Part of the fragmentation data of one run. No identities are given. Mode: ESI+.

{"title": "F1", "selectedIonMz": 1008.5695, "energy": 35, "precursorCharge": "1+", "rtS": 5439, "mass_to_charge": [420.4361, 575.3246, 695.5727, 855.5187], "y": [22, 72, 17, 100]}

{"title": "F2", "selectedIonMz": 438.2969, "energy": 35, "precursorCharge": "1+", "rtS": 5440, "mass_to_charge": [284.3187, 421.2915, 422.3226], "y": [9, 100, 67]}

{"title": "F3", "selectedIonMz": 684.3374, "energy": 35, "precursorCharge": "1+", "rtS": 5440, "mass_to_charge": [486.3077, 487.3122, 571.2344, 572.2135], "y": [7, 22, 30, 100]}

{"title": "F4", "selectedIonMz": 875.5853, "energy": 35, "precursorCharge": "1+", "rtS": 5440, "mass_to_charge": [249.7687, 415.2703, 420.4570, 421.3218, 438.3412, 439.3435, 440.4933, 547.7396, 662.0797, 677.2936, 748.4909, 760.2236, 776.2418, 843.7159, 849.6954, 859.1647, 859.7791, 868.4515], "y": [13, 11, 13, 9, 100, 84, 64, 18, 14, 12, 23, 19, 24, 10, 13, 87, 28, 14]}

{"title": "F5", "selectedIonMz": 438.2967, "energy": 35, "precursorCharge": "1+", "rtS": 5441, "mass_to_charge": [284.3298, 395.1435, 420.3402], "y": [30, 3, 100]}

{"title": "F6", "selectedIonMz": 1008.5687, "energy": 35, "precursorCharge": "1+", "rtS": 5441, "mass_to_charge": [486.1537, 638.8929, 666.7888, 848.7505, 904.3263, 928.4215, 990.5714], "y": [40, 100, 23, 29, 67, 75, 17]}

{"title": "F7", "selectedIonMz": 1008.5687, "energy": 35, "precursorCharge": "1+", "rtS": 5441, "mass_to_charge": [669.1826, 687.0928, 715.5195, 896.8766], "y": [100, 50, 53, 68]}

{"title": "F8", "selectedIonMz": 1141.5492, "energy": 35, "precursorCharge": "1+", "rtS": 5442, "mass_to_charge": [524.4498, 571.5088, 973.7264, 1028.7993, 1091.0085, 1122.6403, 1123.5421], "y": [45, 18, 36, 17, 23, 87, 100]}

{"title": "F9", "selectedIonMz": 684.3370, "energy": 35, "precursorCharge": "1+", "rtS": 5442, "mass_to_charge": [486.2714, 487.2157, 571.1762, 572.2988], "y": [10, 16, 15, 100]}

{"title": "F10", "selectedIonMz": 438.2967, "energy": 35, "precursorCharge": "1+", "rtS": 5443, "mass_to_charge": [284.3239, 395.1823, 420.2924], "y": [28, 2, 100]}

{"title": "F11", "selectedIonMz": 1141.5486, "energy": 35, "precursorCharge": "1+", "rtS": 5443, "mass_to_charge": [673.2444, 743.8676, 805.0242, 813.7043, 833.5920, 1013.1755, 1122.6504, 1123.6670], "y": [29, 8, 33, 14, 61, 42, 65, 100]}

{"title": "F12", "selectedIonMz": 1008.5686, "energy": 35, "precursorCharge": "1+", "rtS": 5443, "mass_to_charge": [571.4733, 698.6600, 991.2705], "y": [100, 94, 100]}

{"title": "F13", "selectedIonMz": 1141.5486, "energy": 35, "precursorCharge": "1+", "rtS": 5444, "mass_to_charge": [569.3539, 647.3868, 656.3401, 773.7704, 775.6334, 908.0834, 944.3531, 954.6229], "y": [57, 75, 100, 78, 56, 90, 19, 94]}

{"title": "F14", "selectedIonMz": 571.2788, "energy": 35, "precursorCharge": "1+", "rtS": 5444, "mass_to_charge": [486.2435, 487.2744, 488.2817], "y": [18, 100, 40]}

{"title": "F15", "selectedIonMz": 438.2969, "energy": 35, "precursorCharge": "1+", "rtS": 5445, "mass_to_charge": [284.3310, 395.2043, 420.3207], "y": [29, 3, 100]}

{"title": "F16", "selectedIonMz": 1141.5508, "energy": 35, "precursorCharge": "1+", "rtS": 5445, "mass_to_charge": [319.0843, 441.3274, 986.7114, 1000.9138, 1079.7289, 1081.2485, 1094.7053, 1104.5739, 1105.3094], "y": [40, 17, 30, 100, 20, 42, 60, 20, 29]}

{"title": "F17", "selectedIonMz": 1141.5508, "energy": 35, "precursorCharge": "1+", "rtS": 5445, "mass_to_charge": [631.3223, 652.1494, 995.8843, 1018.5687, 1114.8311, 1123.5308], "y": [19, 12, 43, 100, 42, 57]}

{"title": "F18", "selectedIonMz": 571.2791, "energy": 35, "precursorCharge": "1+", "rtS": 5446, "mass_to_charge": [486.4315, 487.3072, 488.3031], "y": [22, 100, 42]}

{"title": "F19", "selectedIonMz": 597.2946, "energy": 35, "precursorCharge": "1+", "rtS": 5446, "mass_to_charge": [286.2689, 303.2571, 312.2444, 390.2434, 427.1811, 468.4238, 484.2884, 485.3701, 512.2795, 513.3773], "y": [8, 2, 5, 5, 6, 2, 7, 3, 100, 31]}

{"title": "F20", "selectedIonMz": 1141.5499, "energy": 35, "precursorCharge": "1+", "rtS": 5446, "mass_to_charge": [419.3495, 510.4548, 791.0458, 855.0682, 926.3590, 942.6088, 1001.7534, 1126.4810], "y": [23, 32, 66, 66, 25, 100, 20, 13]}

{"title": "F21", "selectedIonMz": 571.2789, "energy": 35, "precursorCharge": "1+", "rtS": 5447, "mass_to_charge": [486.4217, 487.2956, 488.2394], "y": [28, 100, 45]}

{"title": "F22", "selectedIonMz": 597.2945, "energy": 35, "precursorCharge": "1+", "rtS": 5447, "mass_to_charge": [286.1821, 312.2885, 364.1523, 390.1561, 399.1663, 427.1803, 428.2253, 470.4070, 484.2942, 485.2803, 512.2490, 513.2805], "y": [9, 7, 2, 4, 2, 7, 2, 2, 8, 3, 100, 37]}

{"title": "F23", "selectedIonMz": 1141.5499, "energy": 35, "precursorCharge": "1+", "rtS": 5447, "mass_to_charge": [470.1807, 529.4595, 598.4576, 720.8578, 770.5924, 883.8384, 996.7981, 1098.7263, 1125.2515, 1126.5918], "y": [20, 12, 39, 17, 100, 60, 41, 53, 32, 7]}

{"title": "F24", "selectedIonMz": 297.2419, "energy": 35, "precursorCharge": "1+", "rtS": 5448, "mass_to_charge": [239.2208, 279.1950], "y": [4, 100]}

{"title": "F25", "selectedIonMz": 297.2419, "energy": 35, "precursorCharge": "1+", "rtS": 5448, "mass_to_charge": [239.1433, 261.3248, 279.1899], "y": [3, 4, 100]}

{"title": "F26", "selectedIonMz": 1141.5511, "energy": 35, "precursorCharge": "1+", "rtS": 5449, "mass_to_charge": [500.3201, 622.9482, 818.6945, 856.9078, 986.6818, 1053.3486, 1099.4147, 1125.3442, 1127.1270], "y": [24, 28, 11, 29, 38, 52, 35, 100, 13]}

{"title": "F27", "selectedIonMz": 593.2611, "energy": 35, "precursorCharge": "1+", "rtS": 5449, "mass_to_charge": [308.1836, 309.1879, 508.3124], "y": [100, 4, 5]}

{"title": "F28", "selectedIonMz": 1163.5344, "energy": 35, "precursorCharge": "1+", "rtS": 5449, "mass_to_charge": [593.4844, 659.3383, 770.3966], "y": [78, 100, 81]}

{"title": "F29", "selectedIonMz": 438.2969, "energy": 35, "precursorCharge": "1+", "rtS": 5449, "mass_to_charge": [284.3127, 285.3310, 421.2893, 422.2825], "y": [6, 25, 100, 38]}

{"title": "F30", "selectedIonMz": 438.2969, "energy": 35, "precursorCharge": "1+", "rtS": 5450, "mass_to_charge": [420.3524, 421.4010], "y": [100, 34]}

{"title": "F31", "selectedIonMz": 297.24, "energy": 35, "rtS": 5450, "mass_to_charge": [279.1821], "y": [100]}

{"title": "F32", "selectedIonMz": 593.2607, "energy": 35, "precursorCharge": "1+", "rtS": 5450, "mass_to_charge": [299.3223, 308.1186, 309.2950, 508.3602], "y": [3, 100, 10, 2]}

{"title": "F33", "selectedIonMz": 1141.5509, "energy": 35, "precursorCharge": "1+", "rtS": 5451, "mass_to_charge": [438.3817, 560.7175, 681.8337, 1124.6693], "y": [33, 17, 4, 100]}

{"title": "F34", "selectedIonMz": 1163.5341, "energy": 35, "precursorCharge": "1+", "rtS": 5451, "mass_to_charge": [381.8152, 593.3788, 707.4360, 848.3447, 993.6758, 1102.0142], "y": [4, 100, 22, 16, 28, 12]}

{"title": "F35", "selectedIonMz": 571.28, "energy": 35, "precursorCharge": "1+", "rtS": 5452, "mass_to_charge": [486.3143], "y": [100]}

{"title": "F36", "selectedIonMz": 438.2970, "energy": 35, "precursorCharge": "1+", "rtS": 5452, "mass_to_charge": [284.3532, 420.3216, 421.3772], "y": [27, 100, 49]}

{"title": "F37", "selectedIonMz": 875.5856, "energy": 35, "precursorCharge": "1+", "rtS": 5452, "mass_to_charge": [284.3251, 420.4152, 438.3584, 448.3967, 590.3701, 591.0779, 610.2839, 856.4610, 857.9850], "y": [10, 10, 100, 3, 11, 14, 2, 3, 2]}

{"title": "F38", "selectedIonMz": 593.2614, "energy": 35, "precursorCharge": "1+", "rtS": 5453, "mass_to_charge": [299.2659, 308.2328, 309.2343, 508.3755], "y": [3, 100, 9, 2]}

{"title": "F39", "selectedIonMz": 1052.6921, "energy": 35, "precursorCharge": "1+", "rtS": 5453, "mass_to_charge": [693.4670, 799.2117, 850.7170, 924.6116, 981.3179, 1005.6804, 1034.9971], "y": [100, 32, 39, 11, 14, 55, 72]}

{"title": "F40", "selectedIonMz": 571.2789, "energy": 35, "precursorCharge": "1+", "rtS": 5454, "mass_to_charge": [486.2194], "y": [100]}

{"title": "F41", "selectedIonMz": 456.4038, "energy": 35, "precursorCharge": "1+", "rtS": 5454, "mass_to_charge": [277.2901, 295.1161, 313.3485, 397.3033], "y": [5, 20, 4, 100]}

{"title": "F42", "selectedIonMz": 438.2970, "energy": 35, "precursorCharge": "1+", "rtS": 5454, "mass_to_charge": [266.3337, 284.3411, 420.3151, 421.2788], "y": [4, 27, 100, 33]}

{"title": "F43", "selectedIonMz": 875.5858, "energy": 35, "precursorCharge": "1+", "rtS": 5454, "mass_to_charge": [420.3125, 438.3417, 456.3793, 590.2766, 590.9619, 660.5482, 844.4052], "y": [11, 100, 2, 7, 5, 6, 4]}

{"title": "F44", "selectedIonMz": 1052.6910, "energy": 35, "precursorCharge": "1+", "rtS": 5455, "mass_to_charge": [403.5299, 514.0142, 1006.3778], "y": [100, 41, 45]}

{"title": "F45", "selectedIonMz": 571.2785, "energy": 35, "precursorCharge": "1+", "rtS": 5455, "mass_to_charge": [486.2256], "y": [100]}

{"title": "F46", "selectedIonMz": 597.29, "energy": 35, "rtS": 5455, "mass_to_charge": [286.2560, 312.2808, 390.2143, 427.2599, 484.3489, 512.2192], "y": [8, 6, 4, 8, 7, 100]}

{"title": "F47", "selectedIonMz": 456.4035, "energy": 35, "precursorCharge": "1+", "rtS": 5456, "mass_to_charge": [277.3301, 295.2736, 313.2236, 397.3088], "y": [5, 22, 3, 100]}

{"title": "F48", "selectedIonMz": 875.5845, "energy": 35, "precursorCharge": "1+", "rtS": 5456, "mass_to_charge": [420.3155, 438.3263, 590.5950, 660.6284, 851.9708, 857.6754], "y": [14, 100, 17, 3, 7, 4]}

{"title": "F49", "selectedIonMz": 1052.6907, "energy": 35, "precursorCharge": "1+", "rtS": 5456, "mass_to_charge": [539.5289, 629.2084, 676.2377, 865.7460, 924.7899, 1030.9268], "y": [26, 100, 13, 14, 89, 11]}

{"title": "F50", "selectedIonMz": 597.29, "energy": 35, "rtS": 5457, "mass_to_charge": [227.0393, 286.2164, 312.2376, 390.2122, 427.2648, 484.2814, 512.2150], "y": [2, 8, 6, 5, 6, 6, 100]}

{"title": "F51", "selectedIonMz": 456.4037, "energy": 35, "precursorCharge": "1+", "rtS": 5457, "mass_to_charge": [277.1362, 295.1890, 397.3172], "y": [3, 19, 100]}

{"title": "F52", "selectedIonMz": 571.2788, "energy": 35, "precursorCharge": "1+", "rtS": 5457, "mass_to_charge": [486.2704, 487.2646], "y": [100, 36]}

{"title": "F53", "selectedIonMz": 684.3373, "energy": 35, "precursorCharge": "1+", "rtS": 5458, "mass_to_charge": [486.2516, 571.2263], "y": [24, 100]}

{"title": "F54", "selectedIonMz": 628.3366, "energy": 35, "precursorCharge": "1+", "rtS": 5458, "mass_to_charge": [188.1534, 267.0677, 346.3219, 394.4559, 397.1285, 479.0113, 496.3818, 506.7844, 507.4396, 524.1285, 525.2893, 542.2089, 543.4515, 582.1700, 583.3526, 597.2481, 609.7608, 611.2527], "y": [2, 2, 3, 3, 2, 6, 4, 4, 11, 2, 4, 3, 14, 3, 2, 89, 5, 100]}

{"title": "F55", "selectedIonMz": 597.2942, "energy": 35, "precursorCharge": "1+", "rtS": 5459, "mass_to_charge": [286.1761, 312.1958, 390.2306, 427.2374, 484.2836, 512.3196], "y": [7, 6, 4, 6, 7, 100]}

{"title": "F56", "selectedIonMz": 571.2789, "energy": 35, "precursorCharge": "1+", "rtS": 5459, "mass_to_charge": [251.1983, 486.3028, 487.2686], "y": [2, 100, 38]}

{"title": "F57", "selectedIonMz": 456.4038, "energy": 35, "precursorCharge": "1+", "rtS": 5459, "mass_to_charge": [277.2117, 295.1742, 296.1913, 397.2993, 398.3410], "y": [4, 24, 4, 100, 23]}

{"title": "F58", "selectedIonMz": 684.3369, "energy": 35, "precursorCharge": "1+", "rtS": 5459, "mass_to_charge": [486.3316, 571.1624], "y": [27, 100]}

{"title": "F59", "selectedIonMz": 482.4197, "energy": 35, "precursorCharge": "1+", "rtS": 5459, "mass_to_charge": [149.0266, 167.1323, 181.0895, 191.1841, 205.2162, 241.0951, 251.2184, 255.2219, 269.1672, 283.2046, 297.2390, 311.2133, 321.3652, 325.2470, 339.2206, 353.2051, 367.2519, 423.3430], "y": [17, 29, 14, 14, 15, 28, 19, 57, 52, 64, 55, 52, 100, 48, 39, 41, 21, 62]}

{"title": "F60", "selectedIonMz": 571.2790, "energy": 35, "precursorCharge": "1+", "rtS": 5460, "mass_to_charge": [486.2343, 487.2457], "y": [100, 37]}

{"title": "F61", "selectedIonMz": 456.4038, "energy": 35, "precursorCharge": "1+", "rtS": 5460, "mass_to_charge": [277.0752, 295.1165, 296.1753, 313.3063, 397.3402, 398.4191], "y": [5, 22, 4, 3, 100, 26]}

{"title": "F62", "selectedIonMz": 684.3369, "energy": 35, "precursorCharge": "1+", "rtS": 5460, "mass_to_charge": [486.2280, 571.1886], "y": [26, 100]}

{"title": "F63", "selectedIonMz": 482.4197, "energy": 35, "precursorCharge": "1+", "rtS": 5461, "mass_to_charge": [156.9181, 167.0273, 195.1543, 209.0387, 223.1938, 241.1604, 255.1005, 269.2372, 283.2025, 297.1845, 303.3250, 311.3079, 321.3557, 325.3397, 339.3096, 353.3539, 367.3222, 423.2851], "y": [17, 13, 17, 14, 14, 38, 43, 46, 70, 58, 42, 24, 100, 45, 41, 28, 21, 57]}

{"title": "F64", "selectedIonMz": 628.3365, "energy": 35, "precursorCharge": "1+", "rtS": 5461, "mass_to_charge": [282.2069, 415.1089, 419.2574, 457.5173, 479.1480, 496.4527, 507.2347, 514.3589, 524.1094, 525.3775, 542.1118, 543.3077, 596.7736, 597.3890, 609.1718, 611.2532], "y": [2, 2, 3, 2, 4, 4, 10, 2, 2, 3, 3, 5, 13, 85, 5, 100]}

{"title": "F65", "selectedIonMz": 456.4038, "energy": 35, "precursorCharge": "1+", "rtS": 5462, "mass_to_charge": [277.2024, 295.2490, 296.2659, 397.3294, 398.3501], "y": [3, 31, 8, 100, 36]}

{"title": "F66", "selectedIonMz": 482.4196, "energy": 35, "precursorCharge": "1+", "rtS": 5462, "mass_to_charge": [191.0416, 209.1286, 212.9919, 223.1065, 227.2266, 241.2542, 251.2249, 255.0996, 269.2191, 283.2320, 297.2676, 303.1998, 311.2202, 321.3442, 325.1856, 339.2625, 353.2982, 423.3235], "y": [17, 20, 16, 15, 17, 22, 16, 28, 62, 87, 53, 56, 73, 100, 52, 57, 46, 59]}

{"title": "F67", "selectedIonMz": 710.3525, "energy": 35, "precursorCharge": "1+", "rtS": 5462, "mass_to_charge": [597.2988], "y": [100]}

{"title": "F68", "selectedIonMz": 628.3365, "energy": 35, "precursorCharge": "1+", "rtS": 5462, "mass_to_charge": [351.3439, 507.2164, 543.2949, 567.3336, 597.3622, 611.1292], "y": [2, 11, 5, 4, 100, 73]}

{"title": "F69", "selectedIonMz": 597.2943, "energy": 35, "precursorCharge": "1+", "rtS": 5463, "mass_to_charge": [192.0777, 286.2145, 287.1990, 312.2043, 313.1456, 391.3182, 427.1573, 428.2358, 469.4022, 485.2705, 486.3680, 495.2867, 512.3109, 513.2821, 514.3857], "y": [2, 6, 7, 4, 4, 3, 3, 6, 2, 8, 2, 3, 22, 100, 29]}

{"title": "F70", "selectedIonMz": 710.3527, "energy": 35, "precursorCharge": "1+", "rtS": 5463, "mass_to_charge": [597.2863], "y": [100]}

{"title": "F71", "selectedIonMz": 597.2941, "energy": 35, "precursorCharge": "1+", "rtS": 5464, "mass_to_charge": [286.3470, 287.1921, 312.2015, 313.2446, 391.3361, 427.1487, 428.1723, 485.2593, 512.3776, 513.2592, 514.2931], "y": [5, 5, 5, 6, 3, 2, 6, 9, 23, 100, 21]}

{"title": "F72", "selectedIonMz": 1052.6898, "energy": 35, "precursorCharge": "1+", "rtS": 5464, "mass_to_charge": [597.6985, 668.8104, 686.3251, 711.0797, 738.7805, 877.7119, 891.3291, 968.4648, 1035.6685], "y": [86, 47, 100, 51, 91, 15, 56, 76, 41]}

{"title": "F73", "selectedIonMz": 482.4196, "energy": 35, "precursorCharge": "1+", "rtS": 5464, "mass_to_charge": [223.1606, 241.1044, 255.1742, 269.1550, 283.1916, 297.2026, 298.2284, 303.2995, 311.2001, 321.2747, 322.3420, 325.2852, 339.2339, 340.2945, 353.2128, 367.3127, 423.3190, 424.3626], "y": [17, 33, 43, 40, 65, 61, 18, 42, 48, 76, 27, 62, 40, 17, 37, 30, 100, 29]}

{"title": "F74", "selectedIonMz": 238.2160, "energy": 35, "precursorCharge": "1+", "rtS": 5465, "mass_to_charge": [78.9386, 80.9720, 88.1239, 93.0623, 94.9791, 105.0254, 107.0133, 109.0125, 122.9454, 133.0000, 151.0501, 154.0302, 168.1385, 170.0510, 182.1223, 183.9573, 196.2480, 210.0745], "y": [5, 18, 6, 6, 36, 17, 10, 24, 18, 24, 97, 4, 100, 8, 12, 7, 7, 5]}

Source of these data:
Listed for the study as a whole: food metagenome, blank sample
Instrument: LTQ-FT (Thermo Fisher Scientific)
This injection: food: Pork sausage Vienna; organism: food metagenome
Data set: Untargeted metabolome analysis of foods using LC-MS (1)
